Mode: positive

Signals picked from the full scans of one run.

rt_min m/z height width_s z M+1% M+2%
0.08 117.933 1.1e1 3 - - -
0.12 102.018 7.1e0 5 - - -
0.15 106.998 6.1e0 5 - - -
0.15 135.944 5.1e0 3 - - -
0.16 100.934 4.1e0 4 - - -
0.16 110.976 2.0e0 4 - - -
0.19 130.971 3.9e1 20 - - -
0.19 186.959 2.1e1 6 - - -
0.19 108.969 2.0e0 2 - - -
0.21 139.966 1.1e1 5 - - -
0.22 128.030 8.1e0 3 - - -
0.24 114.979 1.1e1 5 - - -
0.24 131.974 3.0e0 5 - - -
0.25 112.961 8.9e0 4 - - -
0.25 303.879 3.0e0 5 - - -
0.25 111.036 3.0e0 3 - - -
0.25 142.966 1.4e1 7 - - -
0.25 140.963 7.1e0 4 - - -
0.26 262.858 9.1e0 3 - - -
0.27 135.959 6.1e0 2 - - -
0.27 139.027 4.1e0 3 - - -
0.27 131.974 3.0e0 5 - - -
0.29 111.025 5.1e0 6 - - -
0.29 154.973 5.1e0 5 - - -
0.30 156.967 5.9e0 7 - - -
0.31 303.890 8.1e0 4 - - -
0.32 130.967 2.7e1 5 - - -
0.32 145.934 2.3e1 14 - - -
0.32 130.010 6.1e0 5 - - -
0.33 116.977 3.0e0 7 - - -
0.34 102.017 5.6e0 4 - - -
0.36 142.965 1.0e1 3 - - -
0.36 140.962 4.1e0 3 - - -
0.36 172.003 2.0e0 4 - - -
0.36 143.966 1.4e1 6 - - -
0.38 186.963 2.1e1 5 - - -
0.38 182.992 9.1e0 4 - - -
0.40 112.960 1.0e1 5 - - -
0.41 139.965 1.2e1 4 - - -
0.41 111.025 7.8e0 4 - - -
